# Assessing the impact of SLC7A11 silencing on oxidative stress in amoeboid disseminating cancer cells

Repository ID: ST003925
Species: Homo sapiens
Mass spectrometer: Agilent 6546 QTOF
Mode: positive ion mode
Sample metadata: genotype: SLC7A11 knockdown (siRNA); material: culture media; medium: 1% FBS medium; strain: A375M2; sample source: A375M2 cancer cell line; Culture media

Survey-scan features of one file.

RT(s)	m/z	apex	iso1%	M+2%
408	482.215	1.0e4	-	-
408	313.149	9.8e3	-	-
408	108.080	9.3e3	-	-
408	417.971	8.7e3	-	-
408	335.143	7.4e3	-	-
408	290.122	7.2e3	-	-
409	105.044	3.5e4	-	-
409	169.096	3.3e4	12	-
409	328.098	1.9e4	-	-
409	491.141	1.1e4	-	-
409	330.033	9.1e3	-	-
409	449.161	9.1e3	23	-
410	326.130	3.0e4	19	-
410	102.036	2.8e4	-	-
410	208.066	2.6e4	-	-
410	152.081	9.3e3	-	-
410	304.148	9.2e3	-	-
410	556.145	7.0e3	-	-
411	748.205	1.7e4	28	-
411	112.050	1.6e4	-	-
411	249.053	1.4e4	-	-
411	770.185	1.1e4	-	-
411	280.089	1.0e4	-	-
411	250.101	9.3e3	-	-
412	143.080	4.9e4	10	-
412	277.078	4.6e4	14	-
412	310.074	3.9e4	18	14
412	508.013	2.8e4	20	-
412	330.200	2.7e4	22	-
412	182.044	2.2e4	13	-
412	757.146	2.0e4	32	-
412	254.112	2.0e4	-	-
412	170.091	1.5e4	-	-
412	229.153	1.3e4	-	-
412	355.141	1.2e4	27	-
412	256.110	1.2e4	-	-
412	661.994	1.2e4	26	-
412	167.080	1.1e4	-	-
412	852.299	1.1e4	-	-
412	514.032	1.1e4	-	-
412	124.036	1.0e4	-	-
412	152.030	9.6e3	-	-
412	472.044	9.3e3	-	-
412	609.182	9.2e3	-	-
412	311.151	8.1e3	-	-
412	523.980	7.8e3	-	-
412	425.185	7.0e3	-	-
412	470.069	6.9e3	-	-
412	801.106	6.7e3	-	-
413	587.200	3.3e4	28	-
413	276.094	3.0e4	17	-
413	441.162	2.5e4	24	-
413	256.164	2.3e4	22	-
413	603.165	1.9e4	36	-
413	492.046	1.7e4	-	-
413	241.153	1.4e4	-	-
413	470.055	1.4e4	27	-
413	779.126	1.3e4	-	-
413	136.038	1.1e4	-	-
413	510.147	1.1e4	-	-
413	683.974	1.1e4	-	-
413	332.191	1.1e4	-	-
413	266.079	9.6e3	-	-
413	763.161	8.5e3	-	-
413	151.047	8.0e3	-	-
413	785.142	7.1e3	71	-
413	955.087	7.0e3	-	-
413	795.092	6.5e3	-	-
413	705.958	6.4e3	-	-
413	752.118	6.3e3	-	-
414	555.143	3.4e4	-	-
414	554.173	2.0e4	33	-
414	249.083	1.9e4	19	-
414	514.028	8.3e3	-	-
414	529.995	7.5e3	-	-
414	730.136	6.9e3	-	-
415	576.155	1.0e4	-	-
415	269.108	9.9e3	-	-
415	560.189	7.3e3	-	-
415	115.075	6.5e3	-	-
416	423.146	2.5e4	20	-
416	133.104	9.7e3	-	-
416	132.109	9.2e3	-	-
416	200.119	8.3e3	-	-
416	414.153	7.1e3	-	-
416	174.123	6.8e3	-	-
416	578.126	6.5e3	-	-
417	239.101	2.8e4	16	-
417	276.142	2.5e4	20	-
417	401.164	2.1e4	20	-
417	412.861	1.5e4	-	-
417	242.915	8.8e3	-	-
417	316.134	7.5e3	-	-
417	176.065	7.1e3	-	-
417	524.188	6.7e3	-	-
418	180.075	3.9e4	11	-
418	454.150	3.6e4	21	9
418	118.920	2.5e4	-	-
418	220.068	2.1e4	-	-
418	476.132	1.5e4	20	-
418	168.062	1.4e4	-	-
418	367.992	1.4e4	-	-
418	468.129	1.2e4	-	-
418	484.123	1.1e4	-	-
418	428.827	8.8e3	-	-
418	434.843	8.3e3	-	-
418	383.958	7.4e3	-	-
418	506.105	7.0e3	-	-
418	490.111	6.6e3	-	-
419	193.096	4.7e4	16	-
419	146.058	8.1e3	-	-
420	158.960	1.8e4	-	-
420	325.086	9.8e3	-	-
420	112.086	7.9e3	-	-
420	193.106	7.0e3	-	-
421	237.131	3.3e4	19	-
421	164.081	2.8e4	-	-
421	136.086	2.5e4	-	-
421	120.055	2.0e4	-	-
421	111.054	1.8e4	-	-
421	108.055	1.7e4	-	-
421	134.070	1.5e4	-	-
421	495.032	1.1e4	-	-
421	207.122	1.0e4	-	-
421	139.049	1.0e4	-	-
421	290.003	8.2e3	-	-
421	285.104	6.8e3	-	-
422	165.030	2.5e4	-	-
422	465.965	2.0e4	-	-
422	323.129	1.4e4	-	-
422	122.070	1.2e4	-	-
422	238.117	1.2e4	-	-
422	421.096	9.8e3	-	-
422	107.059	8.3e3	-	-
422	244.015	7.3e3	-	-
422	302.169	7.0e3	-	-
423	251.148	2.5e4	-	-
423	149.047	1.9e4	-	-
423	128.015	1.5e4	-	-
423	147.014	1.2e4	-	-
423	296.019	1.2e4	-	-
423	284.122	1.0e4	-	-
423	205.048	9.6e3	-	-
423	487.947	8.7e3	-	-
423	159.042	7.8e3	-	-
423	785.156	7.7e3	-	-
423	663.911	6.4e3	-	-
423	541.051	6.4e3	-	-
424	124.086	4.9e4	9	-
424	181.105	4.0e4	-	-
424	109.075	3.9e4	-	-
424	170.091	3.3e4	-	-
424	534.107	2.5e4	20	-
424	227.111	1.9e4	-	-
424	710.069	1.5e4	-	-
424	778.210	1.5e4	37	-
424	125.070	1.5e4	-	-
424	703.125	1.5e4	26	-
424	201.112	1.4e4	-	-
424	490.080	1.3e4	-	-
424	423.133	1.3e4	20	-
424	176.080	1.2e4	-	-
424	471.982	1.2e4	-	-
424	518.134	1.0e4	-	-
424	427.179	9.8e3	-	-
424	178.096	8.8e3	-	-
424	556.088	8.8e3	-	-
424	250.147	8.1e3	-	-
424	525.084	6.2e3	-	-
425	439.111	4.0e4	19	-
425	481.002	2.1e4	19	-
425	355.141	1.9e4	34	-
425	483.137	1.3e4	-	-
425	311.151	1.2e4	-	-
425	771.267	1.2e4	50	-
425	732.048	1.2e4	-	-
425	511.187	1.1e4	-	-
425	725.104	9.4e3	33	-
425	465.031	9.1e3	-	-
425	449.161	8.8e3	-	-
425	493.964	8.6e3	-	-
425	800.190	7.4e3	-	-
425	227.032	7.1e3	-	-
425	562.104	6.9e3	-	-
425	511.199	6.7e3	-	-
425	355.152	6.5e3	-	-
425	741.071	6.3e3	-	-
426	370.126	3.8e4	19	-
426	220.934	3.7e4	-	-
426	144.101	2.2e4	-	-
426	527.162	2.0e4	28	-
426	549.144	1.4e4	27	-
426	354.148	1.3e4	-	-
426	396.895	1.2e4	-	-
426	656.964	1.1e4	-	-
426	374.912	9.6e3	-	-
426	545.246	8.5e3	-	-
426	418.878	8.3e3	-	-
426	432.235	8.1e3	-	-
426	283.067	7.7e3	-	-
426	793.245	7.2e3	-	-
426	678.943	6.8e3	-	-
426	533.167	6.7e3	-	-
426	658.255	6.6e3	-	-
427	256.164	2.1e4	-	-
427	202.923	9.7e3	-	-
428	326.130	4.3e4	16	-
428	403.227	1.6e4	-	-
428	157.075	1.2e4	-	-
428	304.148	1.1e4	-	-
428	317.070	9.5e3	-	-
428	508.999	8.3e3	-	-
428	416.113	7.7e3	-	-
429	300.164	3.9e4	18	-
429	529.124	2.6e4	29	-
429	485.098	1.7e4	-	-
429	487.016	1.5e4	-	-
429	203.080	1.4e4	-	-
429	557.120	1.4e4	-	-
429	221.090	1.2e4	-	-
429	705.086	1.1e4	-	-
429	309.154	9.0e3	-	-
429	773.228	7.0e3	58	-
429	374.914	6.8e3	-	-
429	311.053	6.8e3	-	-
430	555.144	4.1e4	24	16
430	460.982	3.4e4	13	9
430	142.085	3.0e4	-	-
430	273.106	2.8e4	16	-
430	126.061	2.8e4	-	-
430	577.125	1.6e4	27	-
430	531.086	1.6e4	-	-
430	525.129	1.5e4	26	-
430	122.059	1.1e4	-	-
430	493.139	1.0e4	-	-
430	707.047	9.3e3	-	-
430	515.117	8.7e3	-	-
430	513.148	7.6e3	35	-
430	525.188	6.4e3	-	-
431	196.124	3.9e4	-	-
431	201.077	3.8e4	-	-
431	213.122	3.2e4	11	-
431	455.026	1.4e4	-	-
431	279.064	1.3e4	-	-
431	279.072	8.4e3	-	-
431	124.075	6.4e3	-	-
432	197.127	4.9e4	16	-
432	277.138	3.4e4	15	-
432	168.062	2.5e4	-	-
432	169.132	2.4e4	-	-
432	153.101	2.3e4	12	-
432	231.132	2.3e4	-	-
432	329.212	9.4e3	-	-
432	479.141	8.5e3	-	-
432	144.064	8.2e3	-	-
432	829.076	8.0e3	-	-
432	237.119	7.0e3	-	-
433	317.120	4.9e4	17	-
433	637.149	2.8e4	24	16
433	401.164	1.8e4	-	-
433	423.145	1.1e4	-	-
433	653.112	9.0e3	-	-
433	158.127	8.9e3	-	-
433	258.143	8.1e3	-	-
433	190.070	7.6e3	-	-
433	401.069	7.4e3	-	-
434	436.140	2.4e4	20	-
434	601.152	1.9e4	-	-
434	186.074	1.9e4	-	-
434	262.163	1.9e4	-	-
434	146.059	7.0e3	-	-
434	273.142	6.8e3	-	-
435	440.138	1.6e4	-	-
435	716.207	1.2e4	-	-
435	253.578	9.9e3	-	-
435	166.071	9.9e3	-	-
435	693.224	7.9e3	-	-
435	366.590	7.5e3	-	-
435	347.616	7.1e3	-	-
435	908.136	6.3e3	-	-
435	182.109	6.2e3	-	-
435	433.166	6.2e3	-	-
436	155.080	4.0e4	-	-
436	239.032	2.8e4	16	-
436	139.086	2.3e4	-	-
436	245.147	1.9e4	-	-
436	110.974	1.4e4	-	-
436	434.210	9.1e3	27	-
436	401.006	9.0e3	-	-
436	269.109	8.6e3	-	-
436	185.091	7.9e3	-	-
436	292.124	7.9e3	-	-
436	771.266	7.9e3	-	-
436	311.119	7.3e3	-	-
436	549.146	7.1e3	-	-
436	137.070	7.0e3	-	-
436	153.040	6.5e3	-	-
436	445.033	6.4e3	-	-
437	157.096	4.0e4	-	-
437	267.104	3.8e4	-	-
437	217.117	2.3e4	-	-
437	634.984	1.8e4	-	-
437	703.125	1.7e4	26	-
437	153.065	1.6e4	-	-
437	200.119	1.4e4	-	-
437	414.995	1.3e4	-	-
437	443.043	1.3e4	31	-
437	496.967	1.2e4	-	-
437	505.161	1.1e4	30	-
437	146.080	9.3e3	-	-
437	741.070	8.8e3	-	-
437	285.037	8.4e3	-	-
437	101.070	7.0e3	-	-
437	672.929	6.7e3	-	-
437	566.841	6.6e3	-	-
437	253.048	6.2e3	-	-
438	378.174	6.8e3	-	-
438	358.194	6.5e3	-	-
439	165.025	3.8e4	-	-
439	118.016	3.5e4	-	-
439	130.064	3.1e4	12	31
439	239.112	2.7e4	15	-
439	132.044	1.8e4	-	-
439	301.081	1.6e4	-	-
439	175.085	1.4e4	-	-
439	279.098	1.4e4	-	-
439	465.965	1.2e4	-	-
439	149.047	9.8e3	-	-
439	150.054	8.1e3	-	-
440	211.142	1.5e4	-	-
440	279.067	1.1e4	-	-
440	128.015	9.4e3	-	-
440	536.069	9.0e3	-	-
440	205.046	8.1e3	-	-
440	147.014	8.0e3	-	-
440	174.021	6.9e3	-	-
440	190.052	6.6e3	-	-
441	503.208	4.2e4	30	6
441	525.129	1.6e4	-	-
441	240.082	8.7e3	-	-
441	297.099	7.0e3	-	-
441	701.091	6.8e3	-	-
442	213.039	4.3e4	-	-
442	212.046	2.8e4	-	-
442	291.099	2.5e4	16	-
442	152.055	2.0e4	-	-
442	557.118	1.9e4	30	-
442	616.254	1.6e4	-	-
442	122.026	1.5e4	-	-
442	311.053	1.2e4	-	-
442	493.139	1.1e4	-	-
442	271.051	1.0e4	-	-
442	229.062	1.0e4	-	-
442	140.999	1.0e4	-	-
442	515.121	1.0e4	-	-
442	174.057	9.8e3	-	-
442	182.011	9.7e3	-	-
442	114.000	9.1e3	-	-
442	130.031	7.8e3	-	-
442	508.996	7.0e3	-	-
443	273.106	4.3e4	16	-
443	729.301	4.0e4	46	11
443	531.085	4.0e4	24	16
443	197.988	3.5e4	-	-
443	291.037	3.2e4	15	-
443	487.015	2.7e4	19	-
443	707.048	2.3e4	23	-
443	151.060	1.6e4	-	-
443	156.010	1.5e4	-	-
443	636.944	1.5e4	-	-
443	103.020	1.5e4	-	-
443	515.109	1.4e4	39	-
443	446.995	1.1e4	-	-
443	445.005	1.1e4	-	-
443	317.069	1.1e4	-	-
443	156.101	9.9e3	-	-
443	182.056	8.7e3	-	-
443	156.046	8.1e3	-	-
443	320.094	8.1e3	-	-
443	138.984	7.4e3	-	-
443	777.151	7.4e3	-	-
443	154.046	7.1e3	-	-
443	729.021	7.1e3	-	-
443	541.141	6.7e3	-	-
443	744.993	6.5e3	-	-
443	187.060	6.3e3	-	-
444	194.102	2.2e4	-	-
444	269.066	1.9e4	-	-
444	498.929	1.3e4	-	-
444	109.004	1.1e4	-	-
444	116.070	8.8e3	-	-
445	392.119	3.6e4	20	12
445	305.083	3.3e4	20	-
445	137.045	3.3e4	-	-
445	232.076	3.3e4	28	-
445	389.104	1.6e4	-	-
445	675.291	1.6e4	-	-
445	482.963	1.5e4	-	-
445	409.125	1.4e4	29	-
445	199.096	1.4e4	-	-
